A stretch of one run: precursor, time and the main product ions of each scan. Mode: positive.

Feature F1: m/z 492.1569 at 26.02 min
data <- data.frame(mass = c(141.032, 155.180, 289.169, 297.237, 338.397, 342.060, 393.033, 402.979, 404.025, 429.232, 432.335, 447.301, 448.426, 473.370, 474.344, 475.304),
  intensity = c(6, 2, 3, 2, 10, 2, 3, 2, 5, 4, 2, 100, 2, 6, 41, 4))

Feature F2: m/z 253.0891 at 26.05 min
data <- data.frame(mass = c(59.074, 111.089, 137.122, 165.107, 169.012, 175.123, 191.122, 193.114, 194.966, 197.142, 207.165, 208.209, 209.105, 210.094, 210.965, 217.197, 225.196, 235.159),
  intensity = c(27, 3, 4, 5, 9, 6, 3, 11, 37, 11, 9, 5, 3, 5, 67, 22, 4, 100))

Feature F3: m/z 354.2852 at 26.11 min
data <- data.frame(mass = c(103.058, 175.053, 266.947, 309.216, 336.415, 337.197),
  intensity = c(100, 70, 38, 4, 12, 35))

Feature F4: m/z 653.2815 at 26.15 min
data <- data.frame(mass = c(99.026, 147.117, 329.097, 353.001, 385.160, 409.063, 485.095, 541.157, 597.219, 653.282),
  intensity = c(6, 3, 22, 5, 4, 19, 7, 70, 100, 30))

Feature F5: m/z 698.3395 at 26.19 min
data <- data.frame(mass = c(184.073, 329.097, 409.063, 485.098, 541.157, 597.219, 653.282),
  intensity = c(9, 9, 6, 2, 44, 100, 65))

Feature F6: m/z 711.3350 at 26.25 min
data <- data.frame(mass = c(183.965, 369.156, 371.229, 425.501, 526.522, 539.005, 570.575, 612.277, 613.522, 629.759, 637.355, 648.452, 651.558, 653.434, 665.574, 666.432, 693.492, 694.536),
  intensity = c(13, 22, 15, 15, 40, 12, 32, 14, 36, 16, 16, 21, 12, 91, 15, 29, 100, 16))

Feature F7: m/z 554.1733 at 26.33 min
data <- data.frame(mass = c(95.085, 100.112, 104.107, 109.101, 184.073, 199.133, 311.294, 398.960, 422.665, 525.901),
  intensity = c(2, 8, 4, 3, 3, 88, 100, 2, 2, 3))

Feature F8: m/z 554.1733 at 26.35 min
data <- data.frame(mass = c(199.050, 199.811, 311.281, 312.001, 413.270, 431.205, 465.503, 472.273, 473.527, 488.825, 491.428, 494.419, 496.384, 508.410, 509.394, 535.527, 536.412, 537.368),
  intensity = c(33, 4, 100, 4, 11, 16, 4, 5, 13, 4, 44, 5, 8, 11, 53, 19, 22, 35))

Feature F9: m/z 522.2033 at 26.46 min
data <- data.frame(mass = c(184.099, 307.191, 321.251, 445.083, 445.825, 459.311, 477.138, 503.314, 504.362, 505.277),
  intensity = c(2, 4, 4, 100, 3, 15, 14, 4, 14, 4))

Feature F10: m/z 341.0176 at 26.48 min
data <- data.frame(mass = c(108.984, 111.125, 193.172, 209.117, 253.220, 267.197, 280.171, 281.127, 283.129, 285.250, 295.273, 296.266, 299.264, 309.250, 322.240, 323.287, 325.027, 325.941),
  intensity = c(19, 15, 15, 14, 18, 35, 14, 62, 22, 42, 17, 23, 64, 84, 26, 100, 54, 46))

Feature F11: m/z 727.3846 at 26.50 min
data <- data.frame(mass = c(369.151, 370.316, 604.275, 607.572, 629.618, 639.407, 651.600, 653.440, 654.390, 664.512, 667.535, 669.357, 670.318, 709.553, 710.733),
  intensity = c(3, 7, 2, 5, 29, 2, 2, 11, 59, 3, 5, 100, 4, 18, 4))

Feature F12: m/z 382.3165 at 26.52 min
data <- data.frame(mass = c(103.026, 123.124, 175.058, 222.205, 266.147, 308.218, 313.332, 319.271, 322.255, 323.312, 324.293, 327.211, 337.191, 339.209, 346.296, 347.272, 364.180, 365.305),
  intensity = c(100, 3, 56, 3, 3, 5, 2, 7, 14, 6, 5, 3, 28, 2, 8, 7, 43, 11))

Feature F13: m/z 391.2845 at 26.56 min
data <- data.frame(mass = c(113.048, 148.910, 166.964, 261.083, 279.056, 373.335, 374.110),
  intensity = c(30, 79, 18, 14, 100, 10, 2))

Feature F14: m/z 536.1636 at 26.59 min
data <- data.frame(mass = c(104.107, 147.066, 149.045, 167.055, 221.084, 223.063, 225.043, 239.095, 281.051, 299.062, 326.966, 341.018, 344.976, 355.069, 359.028, 415.037, 503.106),
  intensity = c(4, 5, 59, 11, 13, 10, 4, 5, 80, 100, 7, 11, 24, 3, 17, 47, 2))

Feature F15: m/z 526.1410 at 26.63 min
data <- data.frame(mass = c(184.065, 327.170, 341.343, 385.283, 421.326, 423.438, 445.487, 448.241, 449.266, 463.267, 465.384, 466.156, 468.395, 470.284, 481.429, 507.501, 508.375, 509.465),
  intensity = c(8, 4, 16, 3, 7, 4, 8, 4, 8, 31, 3, 3, 6, 5, 39, 23, 100, 26))

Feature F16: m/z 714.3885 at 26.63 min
data <- data.frame(mass = c(125.000, 147.117, 181.026, 184.073, 189.031, 227.046, 245.094, 257.057, 283.109, 313.120, 353.186, 369.183, 383.199, 501.142, 557.206, 613.268, 669.332),
  intensity = c(2, 2, 31, 64, 6, 3, 8, 2, 15, 42, 2, 100, 2, 5, 50, 68, 24))

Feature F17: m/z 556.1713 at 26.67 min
data <- data.frame(mass = c(311.351, 312.366, 313.328, 397.180, 451.480, 457.246, 474.428, 475.478, 492.676, 493.419, 495.339, 496.400, 498.526, 510.536, 511.505, 537.729, 538.448, 539.432),
  intensity = c(26, 35, 32, 19, 14, 16, 17, 23, 18, 95, 16, 18, 20, 41, 93, 33, 100, 80))

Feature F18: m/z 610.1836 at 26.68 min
data <- data.frame(mass = c(149.045, 167.056, 184.074, 221.084, 225.042, 239.095, 266.999, 281.051, 285.010, 299.062, 344.977, 355.070, 400.985, 415.037, 418.996, 425.328),
  intensity = c(16, 3, 4, 29, 2, 13, 5, 14, 30, 19, 5, 100, 14, 10, 6, 4))

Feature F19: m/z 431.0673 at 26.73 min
data <- data.frame(mass = c(98.984, 149.045, 151.041, 167.055, 208.953, 210.950, 311.295, 312.299, 318.922, 320.920, 341.017, 342.019, 343.016, 344.973, 359.029, 360.030, 361.026, 415.037),
  intensity = c(100, 15, 5, 3, 32, 17, 32, 6, 3, 6, 5, 6, 35, 4, 9, 8, 52, 3))

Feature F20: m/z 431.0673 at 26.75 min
data <- data.frame(mass = c(208.990, 237.085, 311.316, 312.389, 318.945, 320.911, 322.014, 341.040, 342.024, 343.027, 344.089, 367.304, 368.280, 385.331, 386.308, 412.679, 413.379, 415.038),
  intensity = c(8, 13, 32, 8, 33, 62, 5, 16, 10, 100, 3, 4, 4, 5, 8, 6, 9, 67))

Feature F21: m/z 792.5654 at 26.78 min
data <- data.frame(mass = c(95.086, 97.102, 109.101, 124.937, 135.117, 184.073, 185.078, 186.078, 280.826, 289.342, 341.305, 395.371, 465.233, 466.241, 509.204, 605.541, 607.553, 763.468),
  intensity = c(7, 5, 5, 5, 3, 100, 4, 4, 3, 3, 6, 3, 17, 4, 19, 5, 6, 3))

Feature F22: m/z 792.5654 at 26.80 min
data <- data.frame(mass = c(605.555, 606.606, 607.577, 608.472, 651.508, 694.503, 756.613, 774.507, 775.542, 792.555),
  intensity = c(15, 18, 100, 4, 7, 2, 3, 22, 3, 10))

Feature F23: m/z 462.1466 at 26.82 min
data <- data.frame(mass = c(399.274, 402.303, 417.241, 443.677, 444.471, 445.181),
  intensity = c(5, 3, 8, 4, 13, 100))

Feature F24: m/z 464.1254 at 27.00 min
data <- data.frame(mass = c(113.033, 123.018, 125.087, 139.055, 177.003, 334.224, 400.385, 401.237, 404.365, 406.253, 417.443, 418.341, 419.240, 427.451, 428.371, 445.354, 446.385, 447.120),
  intensity = c(4, 3, 3, 3, 4, 7, 4, 7, 7, 4, 4, 6, 37, 6, 7, 50, 100, 74))

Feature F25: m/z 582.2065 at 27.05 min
data <- data.frame(mass = c(223.086, 355.007, 371.088, 441.411, 477.312, 501.380, 505.139, 519.277, 524.377, 526.150, 536.316, 537.387, 564.415),
  intensity = c(4, 4, 100, 8, 3, 2, 3, 16, 3, 13, 3, 10, 6))

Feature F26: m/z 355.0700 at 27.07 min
data <- data.frame(mass = c(266.999, 267.999, 269.978, 285.010, 286.010, 340.036),
  intensity = c(8, 18, 5, 41, 100, 2))

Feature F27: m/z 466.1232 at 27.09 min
data <- data.frame(mass = c(100.112, 109.102, 123.080, 133.946, 155.009, 294.315, 312.326, 392.292, 441.383, 448.318, 466.122),
  intensity = c(4, 3, 3, 2, 3, 100, 54, 11, 2, 35, 2))

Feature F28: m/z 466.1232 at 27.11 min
data <- data.frame(mass = c(312.327, 381.125, 385.286, 403.410, 405.479, 406.330, 421.329, 423.386, 447.473, 448.365, 449.179),
  intensity = c(28, 2, 2, 7, 3, 4, 18, 2, 11, 100, 25))

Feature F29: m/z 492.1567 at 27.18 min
data <- data.frame(mass = c(141.086, 341.153, 342.147, 403.897, 411.312, 429.192, 432.345, 434.399, 446.660, 447.352, 448.473, 456.257, 473.398, 474.373, 475.382, 476.217),
  intensity = c(4, 4, 4, 4, 2, 5, 5, 2, 12, 100, 3, 2, 11, 18, 5, 3))

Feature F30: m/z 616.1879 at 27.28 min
data <- data.frame(mass = c(335.217, 341.291, 342.301, 348.185, 359.085, 392.234, 448.338, 449.254, 481.459, 539.406, 553.253, 556.153, 557.399, 570.955, 573.542, 598.391, 599.491, 607.247),
  intensity = c(14, 31, 55, 33, 15, 72, 38, 22, 16, 20, 21, 18, 21, 27, 22, 100, 71, 51))

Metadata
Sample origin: Mus musculus
Instrument: LTQ Orbitrap Velos Pro
Material: lung
Method: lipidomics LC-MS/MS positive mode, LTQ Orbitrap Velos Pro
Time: 4 days
Study: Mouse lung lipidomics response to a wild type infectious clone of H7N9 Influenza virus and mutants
